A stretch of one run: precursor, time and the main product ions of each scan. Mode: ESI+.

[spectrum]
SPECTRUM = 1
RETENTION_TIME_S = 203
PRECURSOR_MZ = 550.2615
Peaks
86.096/675
131.047/471
190.094/485
234.121/483
252.108/643
257.198/305
290.146/709
387.179/275
404.732/188
414.210/226
438.148/447
446.229/238
478.240/482
479.241/201
488.229/243
493.216/270
522.271/327
550.261/999

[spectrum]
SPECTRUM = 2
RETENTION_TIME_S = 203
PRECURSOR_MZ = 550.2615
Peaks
120.079/999
199.017/418
222.119/687
247.105/737
251.110/464
291.147/478
292.814/44
324.822/386
336.124/236
358.187/272
359.168/819
414.210/387
478.242/552
522.267/267

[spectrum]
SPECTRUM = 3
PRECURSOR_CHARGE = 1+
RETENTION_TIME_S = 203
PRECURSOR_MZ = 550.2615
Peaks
414.839/13
489.023/33
506.078/146
507.239/159
550.264/999

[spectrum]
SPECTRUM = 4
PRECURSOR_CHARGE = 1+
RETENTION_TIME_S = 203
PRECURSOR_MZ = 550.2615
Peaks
70.065/781
193.057/854
263.177/337
269.159/576
288.127/418
288.190/933
303.823/812
318.150/579
344.192/468
359.167/345
442.201/729
478.240/712
478.450/395
488.214/806
506.277/420
508.233/458
523.274/278
550.266/999

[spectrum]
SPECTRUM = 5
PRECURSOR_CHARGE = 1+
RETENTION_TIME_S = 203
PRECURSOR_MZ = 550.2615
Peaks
92.017/35
124.049/147
151.119/777
165.079/231
225.008/304
269.000/464
292.098/919
311.115/374
316.119/298
332.174/455
334.063/454
393.188/212
468.658/287
478.246/536
511.249/999

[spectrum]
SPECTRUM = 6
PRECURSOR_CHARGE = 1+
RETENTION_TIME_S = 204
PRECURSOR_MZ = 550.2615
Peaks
199.184/259
264.138/517
266.145/797
290.147/823
310.133/206
352.171/248
379.185/408
392.162/43
437.216/180
478.240/580
488.221/74
491.284/199
521.646/50
522.272/232
523.274/232
533.230/314
533.258/96
550.264/999

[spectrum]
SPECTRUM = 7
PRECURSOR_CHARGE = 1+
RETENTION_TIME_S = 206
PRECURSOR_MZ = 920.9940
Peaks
229.918/180
818.524/335
836.007/999
891.723/238
898.408/206
899.394/448
914.867/186
915.939/157

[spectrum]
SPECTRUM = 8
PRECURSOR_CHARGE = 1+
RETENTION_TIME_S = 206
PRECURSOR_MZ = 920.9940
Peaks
270.163/738
333.086/723
382.795/214
622.208/734
639.399/309
640.779/149
677.368/235
718.372/395
719.343/999
766.419/286
789.985/507
822.665/213
827.368/365
845.475/251
859.754/352
870.615/549
879.929/371
889.583/873

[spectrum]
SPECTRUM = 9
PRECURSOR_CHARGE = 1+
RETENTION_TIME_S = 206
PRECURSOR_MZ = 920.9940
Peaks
314.045/287
321.926/659
327.983/321
411.936/88
543.946/375
565.962/166
632.250/694
647.349/99
656.437/280
677.974/921
683.280/193
691.317/155
774.513/379
777.396/117
777.464/92
789.979/999
888.108/222
888.781/519

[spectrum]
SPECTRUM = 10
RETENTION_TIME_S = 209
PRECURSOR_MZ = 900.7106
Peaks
557.351/999
810.604/345
820.436/557
828.856/510
838.387/238
852.001/991
863.165/124
863.903/594
870.390/570
876.847/93
878.335/80
879.448/212
895.966/262
896.469/287
896.981/328
900.701/630

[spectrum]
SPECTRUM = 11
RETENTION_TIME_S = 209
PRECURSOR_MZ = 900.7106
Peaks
70.063/459
86.094/545
87.053/580
136.074/419
159.112/894
162.046/540
182.092/903
187.107/783
252.096/999
274.129/374
316.201/312
327.200/534
362.134/280
393.148/359
396.094/268
413.255/373
475.173/721
556.274/403

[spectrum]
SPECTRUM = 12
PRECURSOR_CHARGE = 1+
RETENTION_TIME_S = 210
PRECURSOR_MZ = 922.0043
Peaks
474.215/41
789.978/107
832.341/18
863.693/41
866.407/32
906.385/287
907.015/287
922.011/999

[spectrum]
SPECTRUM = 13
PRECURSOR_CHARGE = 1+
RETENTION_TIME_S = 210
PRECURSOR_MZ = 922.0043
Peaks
72.081/336
129.102/117
192.100/125
351.208/101
496.255/18
544.299/10
677.968/128
719.631/40
753.812/122
800.758/170
802.669/86
823.412/30
869.357/14
884.381/149
900.440/51
922.009/999

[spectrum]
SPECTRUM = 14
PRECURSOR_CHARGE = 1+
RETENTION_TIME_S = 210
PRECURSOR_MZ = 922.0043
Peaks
86.096/303
87.101/261
353.153/230
464.176/486
503.134/206
515.695/129
545.956/57
603.358/119
635.783/159
656.978/157
677.970/265
693.337/860
700.244/573
706.316/124
753.348/543
789.980/670
881.366/308
922.008/999

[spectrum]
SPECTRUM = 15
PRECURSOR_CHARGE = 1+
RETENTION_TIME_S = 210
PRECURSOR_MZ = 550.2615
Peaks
70.064/160
194.935/65
203.142/19
262.153/29
435.801/67
460.710/37
484.788/27
486.237/89
533.325/97
550.259/999

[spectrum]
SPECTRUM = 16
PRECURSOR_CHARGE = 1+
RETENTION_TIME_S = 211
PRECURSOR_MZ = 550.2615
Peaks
228.102/31
249.082/307
481.206/36
486.227/123
550.262/999

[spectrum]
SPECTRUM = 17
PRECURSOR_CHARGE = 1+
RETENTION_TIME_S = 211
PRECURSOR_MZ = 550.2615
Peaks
86.097/372
187.141/173
441.178/111
484.844/54
506.239/172
532.784/55
543.895/58
550.265/999

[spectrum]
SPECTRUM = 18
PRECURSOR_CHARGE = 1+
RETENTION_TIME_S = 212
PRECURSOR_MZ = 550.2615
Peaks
115.073/114
359.174/23
378.790/27
475.317/92
506.245/53
513.203/48
522.286/38
532.248/80
536.972/24
550.263/999

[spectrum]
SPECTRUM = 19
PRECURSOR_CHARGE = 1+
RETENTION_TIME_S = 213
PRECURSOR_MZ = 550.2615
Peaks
356.682/55
453.209/55
478.245/161
486.419/24
505.074/64
531.694/46
535.177/42
550.261/999

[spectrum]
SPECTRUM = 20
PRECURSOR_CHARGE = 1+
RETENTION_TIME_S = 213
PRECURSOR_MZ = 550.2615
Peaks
292.128/175
342.157/79
467.185/55
550.262/999

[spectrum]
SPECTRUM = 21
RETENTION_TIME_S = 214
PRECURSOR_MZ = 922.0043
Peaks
474.143/271
861.775/233
878.715/87
897.086/115
902.725/75
910.164/318
910.248/13
922.008/999

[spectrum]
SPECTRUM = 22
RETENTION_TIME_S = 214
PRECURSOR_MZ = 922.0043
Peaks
238.952/34
242.076/111
322.147/82
627.380/30
789.990/105
893.290/39
907.136/20
922.010/999

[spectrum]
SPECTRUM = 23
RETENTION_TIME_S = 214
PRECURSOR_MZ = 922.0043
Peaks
65.018/335
131.118/200
141.101/107
238.953/163
321.924/308
454.933/500
494.341/131
498.206/476
507.246/105
565.956/307
566.939/100
579.251/95
677.972/243
678.977/144
679.969/93
748.283/139
789.994/245
922.010/999

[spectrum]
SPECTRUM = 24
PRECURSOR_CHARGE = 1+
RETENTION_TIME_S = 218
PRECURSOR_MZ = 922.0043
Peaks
158.963/73
705.236/43
819.409/39
875.829/124
900.357/10
912.461/27
913.260/78
922.004/999

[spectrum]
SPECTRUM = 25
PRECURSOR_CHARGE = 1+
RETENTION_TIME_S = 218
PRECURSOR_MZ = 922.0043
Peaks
307.103/304
321.931/244
393.195/290
412.732/197
413.931/475
433.939/567
451.945/399
453.940/999
565.965/250
565.997/55
678.972/290
782.307/636
789.985/197
802.487/631
922.003/951

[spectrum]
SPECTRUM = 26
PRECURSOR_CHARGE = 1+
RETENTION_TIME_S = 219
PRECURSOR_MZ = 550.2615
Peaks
143.118/53
243.111/113
496.227/87
506.667/146
526.730/39
550.261/999

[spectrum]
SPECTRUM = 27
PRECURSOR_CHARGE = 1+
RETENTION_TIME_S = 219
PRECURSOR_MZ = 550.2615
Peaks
72.082/116
86.095/225
120.080/146
165.062/127
209.093/236
247.126/250
260.098/543
275.167/272
289.123/200
397.168/505
402.211/184
478.230/131
486.227/52
506.234/808
507.227/396
550.264/999

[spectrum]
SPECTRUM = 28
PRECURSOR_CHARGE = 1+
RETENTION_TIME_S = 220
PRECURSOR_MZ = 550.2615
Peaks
130.106/173
185.125/114
206.088/143
213.082/32
487.725/142
527.324/71
531.190/92
536.464/53
544.296/56
550.262/999

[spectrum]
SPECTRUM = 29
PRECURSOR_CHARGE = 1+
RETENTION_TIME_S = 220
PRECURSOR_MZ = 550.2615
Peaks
181.114/103
254.167/743
258.106/100
280.162/76
295.110/180
309.079/292
350.078/374
402.204/745
422.962/150
461.277/267
478.241/999
479.241/82
488.221/133
506.238/441
522.267/591
523.275/170
524.268/253
550.255/385

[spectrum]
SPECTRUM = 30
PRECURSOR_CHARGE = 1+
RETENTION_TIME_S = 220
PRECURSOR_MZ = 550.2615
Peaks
162.918/99
478.407/15
535.218/48
550.260/999

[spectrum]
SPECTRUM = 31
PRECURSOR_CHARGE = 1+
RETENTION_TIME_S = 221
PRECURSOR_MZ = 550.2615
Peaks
497.818/28
521.717/71
550.260/999

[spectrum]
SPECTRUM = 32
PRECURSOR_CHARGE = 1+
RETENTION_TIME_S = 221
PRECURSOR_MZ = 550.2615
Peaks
187.107/74
194.117/634
232.100/138
234.121/192
270.832/154
272.172/279
307.147/202
310.118/83
404.078/463
409.182/140
460.231/287
465.755/242
478.239/558
479.576/84
506.232/999
506.378/120
522.264/823
550.261/892

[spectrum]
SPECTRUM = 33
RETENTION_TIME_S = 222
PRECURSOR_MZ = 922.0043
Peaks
227.925/59
614.843/37
689.290/225
692.330/53
855.908/63
857.392/77
857.659/124
860.921/431
870.546/115
882.017/136
917.329/33
922.005/999

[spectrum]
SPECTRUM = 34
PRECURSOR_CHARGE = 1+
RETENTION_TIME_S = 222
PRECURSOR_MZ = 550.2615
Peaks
254.163/24
348.135/401
478.239/114
486.231/42
520.789/152
536.271/415
550.259/999

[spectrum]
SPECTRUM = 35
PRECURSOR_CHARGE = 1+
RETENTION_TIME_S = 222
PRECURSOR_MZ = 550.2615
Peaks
129.101/235
217.091/185
261.041/467
278.086/39
290.146/143
318.714/124
324.766/160
465.301/213
478.243/362
479.247/145
506.237/230
507.238/151
522.266/504
550.259/999

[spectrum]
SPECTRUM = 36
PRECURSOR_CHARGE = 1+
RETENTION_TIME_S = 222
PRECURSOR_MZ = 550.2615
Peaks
217.093/370
351.894/271
434.727/359
550.260/999

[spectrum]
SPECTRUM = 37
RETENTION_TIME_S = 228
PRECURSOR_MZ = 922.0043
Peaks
514.869/116
677.968/153
845.560/20
878.681/27
908.914/40
909.078/80
910.090/49
911.024/74
914.684/215
917.635/14
922.006/999

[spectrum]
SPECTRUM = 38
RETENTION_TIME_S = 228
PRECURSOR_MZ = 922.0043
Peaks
74.061/156
167.032/482
453.942/83
675.987/16
714.796/227
747.318/73
780.397/115
788.393/108
798.877/111
807.985/177
836.376/108
854.889/94
896.326/79
906.954/91
922.006/999

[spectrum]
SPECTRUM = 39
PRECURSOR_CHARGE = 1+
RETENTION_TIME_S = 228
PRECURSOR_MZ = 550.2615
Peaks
59.061/243
326.233/99
347.158/60
453.242/59
466.818/118
494.244/49
516.752/26
550.261/999

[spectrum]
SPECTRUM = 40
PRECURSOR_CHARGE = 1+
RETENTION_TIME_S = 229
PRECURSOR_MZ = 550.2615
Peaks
227.113/14
506.229/85
507.067/48
531.679/118
550.262/999

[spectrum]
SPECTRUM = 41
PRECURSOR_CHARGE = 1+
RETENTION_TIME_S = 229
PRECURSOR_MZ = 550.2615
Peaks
86.095/413
278.144/197
351.237/425
368.154/375
376.157/259
394.195/123
403.166/237
442.207/97
444.241/484
478.241/591
510.225/944
522.940/224
523.268/424
535.297/32
550.266/999

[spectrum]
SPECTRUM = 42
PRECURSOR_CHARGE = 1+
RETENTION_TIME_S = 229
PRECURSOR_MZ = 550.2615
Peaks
270.141/39
333.167/67
408.185/148
550.261/999

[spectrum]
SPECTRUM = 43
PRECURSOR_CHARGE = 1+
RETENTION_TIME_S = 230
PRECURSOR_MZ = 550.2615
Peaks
240.134/31
414.797/27
422.133/124
437.212/89
523.307/43
550.262/999

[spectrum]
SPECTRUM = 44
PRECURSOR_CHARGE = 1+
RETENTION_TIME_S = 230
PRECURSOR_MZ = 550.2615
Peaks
60.056/476
70.023/450
243.118/454
247.018/363
385.680/827
439.224/638
479.248/380
487.791/147
488.214/417
506.237/334
522.281/57
523.243/290
550.261/999

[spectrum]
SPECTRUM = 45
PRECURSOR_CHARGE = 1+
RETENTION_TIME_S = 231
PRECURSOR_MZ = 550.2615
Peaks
240.966/265
332.781/54
491.713/19
510.281/600
531.707/54
532.881/511
534.273/188
544.316/118
550.267/999

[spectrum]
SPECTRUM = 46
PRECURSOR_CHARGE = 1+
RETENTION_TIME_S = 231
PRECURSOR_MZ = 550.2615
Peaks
84.083/435
86.098/486
87.099/555
294.125/172
320.159/115
342.168/999
398.167/49
399.178/99
403.194/342
434.213/185
478.243/422
491.276/287
504.261/750
506.234/177
507.243/220
508.239/389
532.672/206
550.260/372

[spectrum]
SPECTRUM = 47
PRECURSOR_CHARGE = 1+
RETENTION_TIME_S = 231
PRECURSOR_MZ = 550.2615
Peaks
86.096/36
311.233/59
402.211/51
506.237/91
535.289/48
550.260/999

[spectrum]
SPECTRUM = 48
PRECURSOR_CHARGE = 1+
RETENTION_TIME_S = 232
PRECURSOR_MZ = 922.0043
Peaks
501.272/96
659.251/141
719.246/31
757.403/50
778.801/100
822.912/154
830.897/222
855.938/207
856.831/112
856.861/60
857.929/198
878.593/49
910.063/355
911.327/196
912.438/60
912.500/49
922.006/999

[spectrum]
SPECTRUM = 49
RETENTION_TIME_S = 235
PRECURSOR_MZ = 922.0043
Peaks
101.068/89
248.106/158
277.079/56
318.063/44
565.947/98
566.807/34
664.267/186
677.977/34
725.404/128
842.139/56
856.337/104
860.874/32
863.404/54
872.444/79
887.192/263
904.105/141
904.984/116
922.008/999

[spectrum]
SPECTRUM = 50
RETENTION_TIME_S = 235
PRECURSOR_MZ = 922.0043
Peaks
77.018/361
120.081/377
130.049/268
197.124/159
229.916/316
243.133/309
319.933/321
321.929/164
476.203/189
517.266/204
545.951/188
554.007/166
606.213/257
677.972/455
744.290/260
789.977/652
852.432/200
922.006/999

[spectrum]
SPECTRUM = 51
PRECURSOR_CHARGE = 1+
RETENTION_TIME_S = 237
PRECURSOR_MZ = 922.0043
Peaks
80.945/45
226.946/59
408.986/68
664.822/31
868.425/29
876.720/66
880.995/188
886.903/19
887.344/182
887.463/8
902.362/209
913.703/245
914.617/152
916.903/54
922.009/999

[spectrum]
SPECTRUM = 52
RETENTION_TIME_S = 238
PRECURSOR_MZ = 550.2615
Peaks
331.065/72
392.119/65
431.205/119
475.280/45
486.228/94
508.758/33
511.175/19
550.261/999

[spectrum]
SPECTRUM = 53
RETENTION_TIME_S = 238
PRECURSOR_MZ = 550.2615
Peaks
110.069/635
124.034/315
215.091/246
260.099/620
274.108/428
323.030/82
338.142/155
346.828/241
363.173/656
417.178/139
478.236/410
479.245/539
479.294/30
506.231/342
508.248/60
523.268/251
532.247/398
550.264/999

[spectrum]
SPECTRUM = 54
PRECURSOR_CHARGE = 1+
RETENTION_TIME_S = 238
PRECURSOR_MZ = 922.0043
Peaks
721.656/62
764.467/134
773.312/28
833.679/145
835.331/46
841.844/136
888.677/64
889.531/75
890.399/23
908.388/147
916.427/183
916.984/171
917.169/172
922.010/999

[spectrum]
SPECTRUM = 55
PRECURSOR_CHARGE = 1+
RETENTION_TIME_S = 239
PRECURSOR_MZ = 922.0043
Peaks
267.124/112
333.186/51
400.130/30
424.237/70
428.182/119
469.072/114
521.802/64
677.977/26
710.376/83
712.332/141
730.606/36
765.284/50
771.768/56
855.407/59
909.252/23
913.217/29
913.971/65
922.004/999

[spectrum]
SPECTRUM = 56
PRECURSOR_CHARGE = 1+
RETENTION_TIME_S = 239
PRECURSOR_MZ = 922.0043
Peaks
162.089/421
173.087/378
173.123/676
232.922/328
256.167/260
285.139/419
311.135/291
321.926/824
453.951/723
454.262/320
471.136/559
677.969/999
678.972/256
723.321/435
760.332/405
789.991/610
862.404/416
922.008/768

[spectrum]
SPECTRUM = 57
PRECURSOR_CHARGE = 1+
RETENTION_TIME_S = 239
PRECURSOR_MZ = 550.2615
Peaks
176.057/173
299.140/27
347.009/82
460.695/138
482.816/43
536.273/55
543.789/121
550.259/999

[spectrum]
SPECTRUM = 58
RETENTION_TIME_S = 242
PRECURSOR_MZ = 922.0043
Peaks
816.335/47
847.820/115
856.841/35
865.898/180
877.407/164
895.568/590
904.425/72
905.923/12
912.419/88
922.006/999

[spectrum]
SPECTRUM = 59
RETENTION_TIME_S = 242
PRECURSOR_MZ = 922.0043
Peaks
70.064/335
167.936/56
321.929/181
501.301/61
541.238/155
680.359/55
686.297/74
700.289/39
793.586/73
797.554/72
801.358/65
817.193/35
839.495/26
864.664/263
903.103/175
909.478/77
917.751/255
922.012/999

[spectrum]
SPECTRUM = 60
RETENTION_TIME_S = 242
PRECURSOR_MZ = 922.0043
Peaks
235.975/93
270.118/197
280.165/275
341.207/142
345.186/88
350.969/160
381.250/999
383.131/144
451.958/310
480.048/92
527.272/225
552.329/236
561.327/412
576.611/64
580.297/225
657.967/367
697.368/274
922.014/554

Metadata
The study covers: Tolypocladium inflatum, Tolypocladium geodes, Tolypocladium cylindrosporum, Tolypocladium tundrense
Instrument: 6545 Q-TOF LC/MS
Preparation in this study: Fungal extracts were prefractionated and further separated by HPLC; fractions analysed on an Agilent 6545 Q-TOF LC/MS.
Study: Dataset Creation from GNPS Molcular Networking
